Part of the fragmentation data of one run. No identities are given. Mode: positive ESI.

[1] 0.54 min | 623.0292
269.937 149
289.944 162
331.954 211
351.958 183
393.970 317
413.976 202
415.966 177
455.986 242
475.994 280
477.987 448
540.005 999
541.001 167
558.013 355
623.030 943

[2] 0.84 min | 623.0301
289.944 135
290.928 117
331.952 174
351.960 145
393.968 248
413.978 160
415.971 148
455.983 188
475.991 248
477.989 455
540.005 999
541.007 152
558.016 342
623.030 911

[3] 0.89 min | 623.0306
269.936 127
289.947 151
331.951 189
351.956 137
393.970 284
413.977 197
415.971 144
455.984 240
475.991 244
477.987 510
540.003 999
541.005 115
558.014 338
623.030 863

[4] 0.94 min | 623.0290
269.940 111
289.944 134
331.950 217
351.961 124
393.970 262
413.976 198
415.967 159
455.985 208
475.992 242
477.987 413
540.005 999
541.004 118
558.014 344
623.030 914

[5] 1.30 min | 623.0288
245.936 104
289.947 129
331.953 181
351.960 111
393.969 236
413.976 152
415.971 150
455.985 224
475.990 220
477.988 476
540.005 999
541.005 141
558.016 280
623.027 921

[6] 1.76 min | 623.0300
269.938 135
289.945 152
291.938 115
331.953 269
393.968 295
413.977 199
415.969 155
455.985 249
475.990 230
477.985 465
540.003 999
541.008 138
558.018 360
623.027 995

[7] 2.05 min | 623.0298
269.939 98
289.945 118
331.953 180
351.960 113
393.969 221
413.976 183
415.970 155
455.984 189
475.991 212
477.986 369
540.005 999
541.008 153
558.017 242
623.029 886

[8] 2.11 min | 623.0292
287.945 111
289.947 122
331.953 198
351.959 133
393.971 250
413.977 180
415.970 178
455.986 236
475.989 219
477.987 407
540.007 999
541.007 113
558.016 292
623.029 857

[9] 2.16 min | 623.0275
269.938 130
287.945 106
289.944 152
331.954 136
393.969 297
413.978 183
415.971 136
455.986 213
475.993 242
477.988 430
540.006 999
541.008 107
558.016 346
623.029 802

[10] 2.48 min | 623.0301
287.947 111
289.946 147
331.954 192
351.961 148
393.969 247
413.978 154
415.971 166
455.984 205
475.995 216
477.986 381
540.005 999
541.006 130
558.013 317
623.029 921

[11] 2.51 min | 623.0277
287.947 114
289.946 118
331.953 169
351.959 148
393.968 327
413.977 170
415.970 186
455.983 244
475.990 265
477.987 472
540.004 999
541.008 133
558.014 273
623.026 840

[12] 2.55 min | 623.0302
287.948 161
289.944 216
331.954 186
351.959 190
393.969 259
413.979 164
415.971 160
455.986 199
475.992 241
477.986 469
540.004 999
541.003 133
558.016 351
623.031 973

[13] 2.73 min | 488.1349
335.092 124
339.097 106
355.132 193
366.084 150
381.109 440
382.119 197
399.120 999
400.122 300
403.152 225
417.116 144
424.122 162
426.100 363
468.132 134
470.120 317

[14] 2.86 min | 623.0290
287.949 124
290.927 113
331.954 207
351.962 127
393.969 241
413.977 156
415.971 186
455.985 236
475.992 240
477.988 500
540.005 999
541.007 129
558.014 340
623.029 919

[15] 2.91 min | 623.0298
269.938 128
289.945 114
331.954 180
351.959 126
393.969 210
413.975 162
415.971 159
455.984 267
475.994 238
477.985 411
540.005 999
541.006 147
558.015 258
623.030 824

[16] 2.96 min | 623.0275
287.947 118
289.945 130
331.953 168
351.958 136
393.970 243
413.975 171
415.971 142
455.986 210
475.991 194
477.989 404
540.005 999
541.005 140
558.015 304
623.029 926

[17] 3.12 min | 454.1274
289.115 65
290.100 96
291.094 175
337.129 104
354.124 84
365.119 238
366.123 80
383.125 151
404.081 69
421.100 69
423.116 65
437.125 78
439.105 87
454.132 999

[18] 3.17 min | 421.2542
201.058 61
299.116 78
329.051 68
364.992 52
369.111 101
371.090 73
421.254 999

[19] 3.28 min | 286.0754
95.076 26
183.175 45
216.070 22
218.061 18
230.045 25
235.044 30
239.025 18
240.036 18
240.233 999
241.237 171
244.060 47
258.051 103
267.059 32
275.078 23

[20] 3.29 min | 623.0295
287.950 120
289.943 175
331.953 185
351.957 145
393.970 253
413.980 151
415.969 196
455.986 218
475.993 203
477.987 437
540.006 999
541.006 167
558.018 350
623.030 926

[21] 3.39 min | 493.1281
336.113 216
367.135 201
385.142 282
423.105 238
432.117 250
438.132 845
451.086 222
454.115 397
456.141 999
469.094 213
475.119 566
476.114 162
478.124 563
487.106 167

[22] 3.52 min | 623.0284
287.945 128
289.944 166
331.954 216
351.960 133
393.970 266
413.980 223
415.970 159
455.987 195
475.994 278
477.989 405
540.006 999
541.006 164
558.017 254
623.028 935

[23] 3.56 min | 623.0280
287.945 143
289.947 124
331.952 229
351.963 136
393.968 284
413.976 247
415.972 137
455.986 232
475.990 196
477.986 473
540.006 999
541.006 140
558.015 317
623.029 928

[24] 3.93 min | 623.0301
287.945 147
289.944 171
331.954 225
351.958 161
393.968 294
413.974 215
415.971 203
455.983 283
475.991 270
477.986 435
540.005 999
541.009 171
558.014 352
623.029 862

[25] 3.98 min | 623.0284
245.936 155
287.943 119
289.946 155
331.954 178
393.969 281
413.978 175
415.972 140
455.987 204
475.992 338
477.987 456
540.003 999
541.007 129
558.016 351
623.033 840

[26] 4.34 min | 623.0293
245.935 139
289.942 160
331.953 215
351.962 128
393.970 308
413.977 135
415.972 172
455.987 248
475.992 267
477.988 424
540.006 999
541.009 156
558.017 403
623.031 905

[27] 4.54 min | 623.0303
287.950 131
289.944 195
331.956 211
351.957 149
393.969 300
413.981 170
415.970 208
455.981 259
475.990 300
477.989 434
540.005 999
541.009 177
558.014 423
623.029 995

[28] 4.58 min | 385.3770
275.152 13
324.325 999
325.332 186
326.337 36

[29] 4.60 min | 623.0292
289.944 147
290.929 116
331.953 191
351.963 105
393.970 277
413.977 163
415.972 157
455.983 235
475.992 248
477.989 414
540.005 999
541.001 149
558.016 323
623.030 835

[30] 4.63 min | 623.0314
269.940 132
289.939 131
331.954 181
351.960 137
393.971 209
413.977 175
415.970 140
455.984 260
475.995 222
477.987 458
540.006 999
541.006 154
558.015 348
623.030 946

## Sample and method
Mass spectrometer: microTOF LC
Preparation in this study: Culture extracts diluted 1:10 and analysed by microTOF LC-MS; media controls diluted 1:10 or 1:100.
This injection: run type: standard; material: lugdunomycin
Title: Streptomyces species QL37 standards
MassIVE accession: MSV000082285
